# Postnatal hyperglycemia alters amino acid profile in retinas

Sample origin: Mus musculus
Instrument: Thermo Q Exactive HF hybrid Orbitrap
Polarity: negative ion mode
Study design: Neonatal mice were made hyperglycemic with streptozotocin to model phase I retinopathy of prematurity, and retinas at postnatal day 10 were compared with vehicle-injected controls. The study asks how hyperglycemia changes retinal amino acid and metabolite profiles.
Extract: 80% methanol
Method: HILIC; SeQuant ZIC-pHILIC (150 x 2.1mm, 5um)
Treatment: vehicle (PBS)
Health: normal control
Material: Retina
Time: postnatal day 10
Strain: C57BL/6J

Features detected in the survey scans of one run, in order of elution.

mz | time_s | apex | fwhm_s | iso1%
375.017 | 1029 | 1.9e4 | 9 | 28
424.006 | 1029 | 1.7e4 | 9 | -
483.985 | 1030 | 3.8e4 | 13 | -
407.990 | 1030 | 2.9e4 | 11 | -
505.967 | 1032 | 1.7e4 | 11 | -
94.996 | 1035 | 2.8e4 | 14 | -
195.905 | 1035 | 2.1e4 | 108 | -
272.883 | 1035 | 1.8e4 | 90 | -
98.966 | 1036 | 2.2e4 | 46 | -
208.934 | 1036 | 2.2e4 | 78 | -
175.024 | 1036 | 2.0e4 | 149 | -
235.953 | 1037 | 1.0e5 | 111 | -
313.931 | 1037 | 2.5e4 | 105 | 19
258.891 | 1037 | 1.6e4 | 108 | -
180.951 | 1040 | 2.3e4 | 118 | -
117.928 | 1041 | 2.5e4 | 118 | -
124.006 | 1043 | 8.4e4 | 97 | -
118.950 | 1043 | 3.5e4 | 113 | -
136.961 | 1043 | 2.9e4 | 117 | -
94.962 | 1043 | 2.6e4 | 7 | -
236.921 | 1043 | 2.2e4 | 105 | -
260.892 | 1043 | 2.0e4 | 87 | -
216.918 | 1043 | 1.7e4 | 101 | -
238.910 | 1043 | 1.5e4 | 96 | -
158.943 | 1046 | 1.2e5 | 110 | -
118.941 | 1046 | 7.4e4 | 175 | -
194.946 | 1046 | 1.5e4 | 52 | -
213.001 | 1047 | 1.6e4 | 89 | -
216.928 | 1048 | 2.4e4 | 86 | -
91.039 | 1051 | 1.5e4 | 18 | -
264.908 | 1054 | 4.3e4 | 108 | -
94.996 | 1054 | 2.8e4 | 8 | -
94.963 | 1054 | 2.6e4 | 7 | -
238.900 | 1054 | 1.7e4 | 105 | -
305.048 | 1057 | 1.7e4 | 25 | -
224.915 | 1058 | 8.3e4 | 110 | -
94.996 | 1058 | 2.8e4 | 12 | -
170.996 | 1058 | 2.0e4 | 318 | -
106.040 | 1059 | 7.3e4 | 14 | -
114.935 | 1059 | 5.3e4 | 87 | -
171.074 | 1059 | 2.0e4 | 26 | -
194.939 | 1064 | 2.8e4 | 67 | -
94.963 | 1066 | 2.7e4 | 17 | -
152.926 | 1070 | 1.5e4 | 110 | -
196.928 | 1072 | 2.4e4 | 72 | -
94.996 | 1077 | 2.8e4 | 17 | -
91.039 | 1082 | 2.1e4 | 45 | -
198.953 | 1082 | 1.5e4 | 369 | -
159.113 | 1083 | 5.0e4 | 24 | 9
91.005 | 1084 | 1.7e4 | 24 | -
449.105 | 1086 | 6.8e4 | 15 | 19
224.048 | 1086 | 2.2e4 | 17 | 24
94.996 | 1094 | 2.8e4 | 6 | -
94.963 | 1094 | 2.4e4 | 11 | -
94.996 | 1098 | 2.6e4 | 8 | -
93.018 | 1100 | 4.2e4 | 17 | -
306.167 | 1101 | 7.2e4 | 20 | 11
153.066 | 1101 | 4.5e4 | 29 | 11
244.166 | 1103 | 2.9e4 | 22 | 11
194.939 | 1103 | 2.6e4 | 15 | -
224.906 | 1104 | 2.9e4 | 108 | -
328.879 | 1104 | 2.5e4 | 100 | -
192.919 | 1104 | 2.1e4 | 108 | -
330.880 | 1104 | 1.7e4 | 107 | -
106.040 | 1105 | 5.2e4 | 10 | -
323.146 | 1108 | 2.8e4 | 28 | 16
74.993 | 1112 | 2.5e4 | 540 | -
94.996 | 1114 | 2.8e4 | 22 | -
180.957 | 1114 | 2.5e4 | 110 | -
134.972 | 1116 | 3.3e4 | 108 | -
246.930 | 1116 | 1.8e4 | 104 | -
93.018 | 1118 | 4.1e4 | 6 | -
334.896 | 1118 | 3.5e4 | 104 | -
112.936 | 1118 | 3.2e4 | 17 | -
196.928 | 1119 | 2.1e4 | 49 | -
264.899 | 1121 | 1.9e4 | 103 | -
244.905 | 1121 | 1.5e4 | 108 | -
156.954 | 1121 | 1.5e4 | 107 | -
158.934 | 1122 | 4.4e4 | 115 | -
94.963 | 1122 | 2.8e4 | 32 | -
268.924 | 1122 | 2.4e4 | 103 | -
140.965 | 1122 | 2.0e4 | 115 | -
272.922 | 1122 | 2.0e4 | 107 | -
91.005 | 1122 | 1.7e4 | 32 | -
206.949 | 1123 | 3.9e4 | 115 | -
93.018 | 1123 | 3.8e4 | 6 | -
222.914 | 1125 | 5.6e4 | 108 | -
294.903 | 1125 | 5.1e4 | 106 | -
262.907 | 1125 | 3.8e4 | 101 | -
400.868 | 1125 | 1.8e4 | 99 | -
254.919 | 1125 | 1.5e4 | 56 | -
194.939 | 1127 | 3.0e4 | 21 | -
106.040 | 1135 | 4.2e4 | 9 | -
173.957 | 1136 | 7.8e4 | 333 | -
194.939 | 1137 | 2.3e4 | 11 | -
91.038 | 1139 | 1.7e4 | 12 | -
397.019 | 1140 | 1.7e4 | 42 | -
393.003 | 1142 | 1.6e4 | 39 | -
98.966 | 1143 | 2.1e4 | 76 | -
91.005 | 1143 | 1.9e4 | 14 | -
106.040 | 1144 | 5.0e4 | 8 | -
93.018 | 1144 | 4.6e4 | 21 | -
327.031 | 1144 | 2.2e4 | 35 | -
135.029 | 1144 | 1.6e4 | 65 | -
145.129 | 1146 | 2.6e4 | 7 | -
145.065 | 1148 | 3.4e4 | 8 | -
92.024 | 1148 | 3.3e4 | 21 | -
419.150 | 1148 | 2.4e4 | 21 | -
194.868 | 1148 | 1.6e4 | 340 | -
313.186 | 1150 | 1.2e5 | 26 | 15
229.080 | 1150 | 1.0e5 | 28 | 8
265.057 | 1150 | 7.8e4 | 27 | 7
291.055 | 1150 | 7.4e4 | 28 | 9
169.097 | 1150 | 5.8e4 | 31 | 12
129.055 | 1150 | 4.5e4 | 196 | -
287.029 | 1150 | 2.0e4 | 33 | -
265.048 | 1150 | 1.8e4 | 24 | -
353.178 | 1150 | 1.7e4 | 17 | -
251.062 | 1151 | 7.7e4 | 24 | -
91.039 | 1151 | 1.9e4 | 16 | -
91.036 | 1151 | 1.8e4 | 48 | -
320.062 | 1151 | 1.6e4 | 27 | -
154.061 | 1152 | 3.3e4 | 34 | -
241.086 | 1152 | 2.9e4 | 30 | -
203.088 | 1152 | 1.9e4 | 27 | -
237.124 | 1154 | 5.9e4 | 263 | -
145.066 | 1154 | 3.5e4 | 19 | -
219.066 | 1154 | 3.3e4 | 28 | -
146.094 | 1154 | 2.3e4 | 21 | -
239.140 | 1154 | 1.6e4 | 105 | -
357.027 | 1155 | 5.0e4 | 37 | -
260.873 | 1155 | 4.2e4 | 20 | -
287.039 | 1155 | 3.9e4 | 33 | -
433.144 | 1155 | 1.6e4 | 21 | -
114.935 | 1158 | 5.3e4 | 276 | -
91.038 | 1158 | 1.6e4 | 13 | -
230.075 | 1159 | 4.4e4 | 33 | -
98.966 | 1159 | 2.4e4 | 23 | -
285.038 | 1159 | 2.2e4 | 35 | -
118.917 | 1160 | 5.0e4 | 23 | -
94.996 | 1160 | 2.9e4 | 56 | -
96.984 | 1163 | 2.1e4 | 562 | -
158.924 | 1164 | 5.3e4 | 19 | -
106.040 | 1164 | 4.6e4 | 5 | -
362.822 | 1164 | 2.2e4 | 18 | -
91.039 | 1166 | 1.7e4 | 16 | -
340.840 | 1167 | 4.1e4 | 18 | -
194.939 | 1168 | 2.1e4 | 27 | -
268.924 | 1177 | 2.4e4 | 35 | -
194.939 | 1178 | 2.4e4 | 15 | -
224.915 | 1179 | 5.5e4 | 41 | -
93.018 | 1179 | 4.0e4 | 10 | -
334.896 | 1181 | 3.5e4 | 35 | -
264.908 | 1182 | 3.4e4 | 37 | -
328.879 | 1182 | 2.3e4 | 33 | -
95.979 | 1184 | 1.3e5 | 597 | -
91.039 | 1184 | 1.9e4 | 32 | -
294.903 | 1186 | 4.7e4 | 36 | -
98.966 | 1186 | 1.7e4 | 14 | -
156.954 | 1188 | 1.6e4 | 36 | -
194.939 | 1189 | 2.5e4 | 6 | -
400.868 | 1191 | 1.6e4 | 32 | -
398.824 | 1192 | 2.9e4 | 18 | -
92.024 | 1192 | 2.9e4 | 29 | -
91.006 | 1193 | 1.5e4 | 12 | -
174.100 | 1198 | 1.5e4 | 8 | -
232.924 | 1199 | 7.0e4 | 192 | -
174.954 | 1199 | 4.9e4 | 332 | -
94.996 | 1199 | 2.8e4 | 11 | -
98.966 | 1199 | 1.8e4 | 12 | -
154.946 | 1200 | 9.9e4 | 209 | -
96.976 | 1200 | 8.6e4 | 371 | -
93.018 | 1202 | 4.6e4 | 19 | -
337.027 | 1203 | 1.7e4 | 36 | -
173.144 | 1204 | 2.3e4 | 17 | -
295.033 | 1204 | 1.6e4 | 29 | -
235.078 | 1207 | 1.3e5 | 31 | -
391.180 | 1207 | 3.3e4 | 20 | 17
94.963 | 1207 | 3.1e4 | 9 | -
173.062 | 1207 | 2.4e4 | 9 | -
91.039 | 1207 | 2.1e4 | 20 | -
91.005 | 1207 | 1.9e4 | 9 | -
301.050 | 1208 | 8.3e4 | 33 | -
347.216 | 1208 | 4.2e4 | 16 | 17
174.101 | 1208 | 3.4e4 | 17 | -
229.061 | 1208 | 2.5e4 | 27 | -
369.198 | 1210 | 7.8e4 | 19 | 10
178.059 | 1210 | 5.3e4 | 27 | 7
279.068 | 1210 | 4.1e4 | 31 | -
293.063 | 1210 | 3.4e4 | 29 | -
147.029 | 1210 | 3.2e4 | 65 | -
379.206 | 1210 | 2.8e4 | 19 | -
341.043 | 1210 | 2.7e4 | 36 | -
315.045 | 1210 | 2.3e4 | 35 | -
475.162 | 1210 | 1.7e4 | 21 | -
407.015 | 1210 | 1.6e4 | 42 | -
335.026 | 1210 | 1.6e4 | 29 | -
258.082 | 1211 | 3.6e4 | 23 | -
94.963 | 1211 | 2.7e4 | 13 | -
271.081 | 1211 | 2.3e4 | 27 | -
245.087 | 1211 | 2.3e4 | 32 | -
156.077 | 1211 | 2.3e4 | 25 | -
257.086 | 1212 | 5.5e4 | 28 | 8
138.092 | 1212 | 3.5e4 | 25 | -
182.108 | 1212 | 2.3e4 | 25 | -
173.063 | 1212 | 2.2e4 | 8 | -
91.005 | 1212 | 1.9e4 | 8 | -
357.224 | 1212 | 1.5e4 | 20 | -
205.094 | 1214 | 5.9e4 | 28 | -
196.089 | 1215 | 2.1e4 | 28 | -
293.054 | 1215 | 1.9e4 | 29 | -
98.966 | 1216 | 2.0e4 | 28 | -
93.018 | 1217 | 4.6e4 | 8 | -
94.996 | 1217 | 2.9e4 | 49 | -
173.145 | 1217 | 2.1e4 | 16 | -
385.033 | 1217 | 1.7e4 | 36 | -
93.018 | 1221 | 4.9e4 | 29 | -
94.996 | 1221 | 2.6e4 | 17 | -
311.059 | 1221 | 1.6e4 | 33 | -
91.039 | 1228 | 1.7e4 | 23 | -
194.939 | 1231 | 2.2e4 | 14 | -
313.931 | 1234 | 2.1e4 | 148 | -
187.119 | 1235 | 9.9e4 | 24 | -
118.917 | 1235 | 4.3e4 | 42 | -
146.965 | 1237 | 1.2e5 | 49 | -
209.101 | 1237 | 1.5e4 | 24 | -
94.963 | 1241 | 2.7e4 | 8 | -
194.939 | 1241 | 2.2e4 | 10 | -
91.006 | 1241 | 1.5e4 | 7 | -
129.055 | 1246 | 4.7e4 | 87 | -
94.996 | 1246 | 2.0e4 | 11 | -
117.928 | 1248 | 1.9e4 | 53 | -
195.905 | 1249 | 1.7e4 | 54 | -
140.965 | 1250 | 2.1e4 | 243 | -
272.883 | 1250 | 1.5e4 | 35 | -
92.024 | 1252 | 3.1e4 | 107 | -
264.908 | 1252 | 3.1e4 | 224 | -
93.018 | 1253 | 4.9e4 | 15 | -
180.957 | 1256 | 2.8e4 | 199 | -
94.963 | 1256 | 2.8e4 | 29 | -
194.939 | 1260 | 2.4e4 | 22 | -
91.039 | 1260 | 1.9e4 | 40 | -
91.036 | 1260 | 1.5e4 | 11 | -
94.963 | 1266 | 2.6e4 | 22 | -
93.018 | 1267 | 4.4e4 | 8 | -
147.029 | 1267 | 1.9e4 | 120 | -
194.939 | 1269 | 2.5e4 | 6 | -
106.040 | 1273 | 4.4e4 | 12 | -
94.996 | 1278 | 2.7e4 | 22 | -
91.036 | 1278 | 1.8e4 | 22 | -
156.954 | 1278 | 1.5e4 | 165 | -
93.018 | 1280 | 4.6e4 | 21 | -
98.966 | 1282 | 2.2e4 | 68 | -
192.919 | 1284 | 1.5e4 | 157 | -
94.962 | 1291 | 2.6e4 | 18 | -
196.935 | 1293 | 2.1e4 | 188 | -
91.039 | 1295 | 1.9e4 | 19 | -
93.018 | 1296 | 4.4e4 | 6 | -
94.996 | 1297 | 2.7e4 | 11 | -
91.036 | 1297 | 1.9e4 | 22 | -
134.972 | 1299 | 3.4e4 | 192 | -
93.018 | 1302 | 5.0e4 | 15 | -
94.963 | 1304 | 2.7e4 | 19 | -
94.996 | 1307 | 2.4e4 | 15 | -
406.902 | 1313 | 2.9e4 | 212 | -
106.040 | 1315 | 5.0e4 | 15 | -
94.996 | 1318 | 2.5e4 | 10 | -
92.024 | 1321 | 3.3e4 | 113 | -
91.037 | 1324 | 1.8e4 | 17 | -
154.946 | 1326 | 6.6e4 | 51 | -
91.039 | 1331 | 2.1e4 | 39 | -
93.018 | 1332 | 4.9e4 | 46 | -
250.947 | 1333 | 3.1e4 | 179 | -
222.914 | 1336 | 7.8e4 | 224 | -
262.907 | 1336 | 5.8e4 | 216 | -
94.996 | 1336 | 2.6e4 | 8 | -
91.037 | 1336 | 1.8e4 | 8 | -
314.886 | 1338 | 1.8e4 | 162 | -
156.942 | 1339 | 1.1e5 | 219 | -
94.963 | 1343 | 2.5e4 | 28 | -
91.039 | 1343 | 2.0e4 | 32 | -
254.919 | 1344 | 2.9e4 | 180 | -
106.040 | 1353 | 7.1e4 | 36 | -
328.925 | 1353 | 2.9e4 | 175 | -
94.996 | 1364 | 2.5e4 | 14 | -
154.946 | 1367 | 5.7e4 | 58 | -
94.996 | 1368 | 2.5e4 | 10 | -
172.969 | 1372 | 3.5e4 | 224 | -
106.040 | 1375 | 1.1e5 | 6 | -
107.035 | 1375 | 2.2e4 | 14 | -
91.005 | 1378 | 1.9e4 | 17 | -
246.929 | 1380 | 2.1e4 | 216 | -
94.996 | 1382 | 2.3e4 | 11 | -
224.906 | 1383 | 3.2e4 | 227 | -
264.899 | 1384 | 2.1e4 | 219 | -
96.976 | 1386 | 7.0e4 | 26 | -
93.018 | 1387 | 4.6e4 | 7 | -
94.963 | 1389 | 2.4e4 | 19 | -
91.006 | 1389 | 1.8e4 | 14 | -
330.880 | 1389 | 1.7e4 | 227 | -
328.879 | 1390 | 4.8e4 | 213 | -
106.040 | 1394 | 2.4e4 | 7 | -
116.939 | 1394 | 1.5e4 | 260 | -
394.851 | 1397 | 3.1e4 | 88 | -
91.039 | 1397 | 2.1e4 | 32 | -
194.952 | 1397 | 2.0e4 | 181 | -
114.935 | 1398 | 4.3e4 | 13 | -
94.996 | 1398 | 2.4e4 | 25 | -
288.887 | 1398 | 1.9e4 | 137 | -
370.872 | 1403 | 2.1e4 | 84 | -
94.962 | 1407 | 2.2e4 | 11 | -
91.005 | 1407 | 2.0e4 | 11 | -
114.935 | 1409 | 4.8e4 | 32 | -
91.039 | 1409 | 2.2e4 | 15 | -
93.018 | 1414 | 4.8e4 | 29 | -
158.908 | 1414 | 3.1e4 | 30 | -
156.907 | 1415 | 1.1e5 | 28 | -
160.909 | 1416 | 3.9e4 | 25 | -
157.908 | 1416 | 2.6e4 | 26 | -
93.018 | 1421 | 4.5e4 | 7 | -
106.040 | 1422 | 3.8e4 | 11 | -
200.897 | 1422 | 1.6e4 | 24 | -
91.039 | 1423 | 2.3e4 | 15 | -
91.005 | 1423 | 2.0e4 | 14 | -
94.996 | 1430 | 2.3e4 | 40 | -
434.843 | 1433 | 2.1e4 | 76 | -
244.905 | 1437 | 2.3e4 | 217 | -
310.877 | 1438 | 1.9e4 | 100 | -
500.815 | 1440 | 1.5e4 | 68 | -
436.844 | 1443 | 1.8e4 | 71 | -
93.018 | 1444 | 5.4e4 | 21 | -
91.038 | 1444 | 2.4e4 | 31 | -
416.842 | 1444 | 2.0e4 | 43 | -
258.909 | 1444 | 1.9e4 | 78 | -
356.885 | 1444 | 1.5e4 | 19 | -
291.895 | 1445 | 5.6e4 | 72 | -
376.865 | 1445 | 1.8e4 | 33 | -
350.870 | 1445 | 1.7e4 | 68 | 33
364.873 | 1447 | 3.9e4 | 54 | -
106.040 | 1447 | 2.8e4 | 8 | -
100.966 | 1447 | 2.6e4 | 12 | -
94.962 | 1447 | 2.2e4 | 21 | -
91.005 | 1447 | 2.1e4 | 21 | -
344.877 | 1448 | 6.1e4 | 56 | -
114.935 | 1448 | 4.1e4 | 19 | -
397.859 | 1448 | 3.8e4 | 37 | -
238.913 | 1448 | 2.3e4 | 62 | -
311.891 | 1449 | 4.5e4 | 64 | -
450.841 | 1449 | 3.6e4 | 24 | -
417.855 | 1449 | 3.3e4 | 39 | -
503.824 | 1449 | 1.9e4 | 21 | -
353.888 | 1451 | 2.1e4 | 33 | -
385.865 | 1451 | 1.7e4 | 26 | -
365.869 | 1451 | 1.7e4 | 24 | -
355.873 | 1452 | 2.3e4 | 29 | -
373.885 | 1452 | 2.2e4 | 28 | -
408.854 | 1452 | 1.9e4 | 28 | -
406.871 | 1452 | 1.6e4 | 32 | -
96.987 | 1454 | 4.7e4 | 10 | -
91.036 | 1454 | 2.1e4 | 10 | -
364.879 | 1454 | 1.7e4 | 30 | -
100.966 | 1456 | 4.9e4 | 4 | -
590.815 | 1462 | 1.9e4 | 43 | -
389.877 | 1464 | 6.9e4 | 39 | -
146.965 | 1466 | 8.4e4 | 7 | -
93.018 | 1466 | 5.6e4 | 19 | -
101.980 | 1466 | 5.5e4 | 49 | -
336.895 | 1466 | 5.4e4 | 38 | -
118.917 | 1466 | 2.3e4 | 11 | -
314.900 | 1467 | 4.9e4 | 42 | -
94.997 | 1467 | 1.9e4 | 25 | -
546.850 | 1467 | 1.7e4 | 39 | -
610.824 | 1467 | 1.5e4 | 29 | -
453.850 | 1468 | 4.8e4 | 39 | -
145.006 | 1468 | 3.0e4 | 7 | -
601.806 | 1468 | 1.7e4 | 28 | -
707.770 | 1468 | 1.6e4 | 23 | -
451.877 | 1468 | 1.6e4 | 36 | -
546.825 | 1470 | 7.7e4 | 43 | -
401.369 | 1470 | 4.3e4 | 39 | -
838.058 | 1470 | 3.2e4 | 9 | -
860.048 | 1470 | 2.9e4 | 20 | -
348.888 | 1470 | 2.2e4 | 42 | -
666.281 | 1470 | 2.0e4 | 20 | -
166.996 | 1470 | 1.8e4 | 19 | -
559.815 | 1471 | 7.4e4 | 33 | -
431.868 | 1471 | 5.2e4 | 35 | -
202.952 | 1471 | 5.0e4 | 20 | -
579.811 | 1471 | 4.5e4 | 29 | -
200.956 | 1471 | 3.3e4 | 32 | -
754.083 | 1471 | 2.8e4 | 28 | -
877.709 | 1471 | 2.7e4 | 28 | -
101.023 | 1471 | 2.2e4 | 12 | -
613.800 | 1471 | 1.9e4 | 33 | -
749.761 | 1471 | 1.6e4 | 19 | -
738.758 | 1472 | 5.0e4 | 29 | -
771.744 | 1472 | 4.5e4 | 31 | -
334.922 | 1472 | 2.5e4 | 17 | -
719.264 | 1472 | 1.9e4 | 21 | -
802.741 | 1472 | 1.7e4 | 23 | -
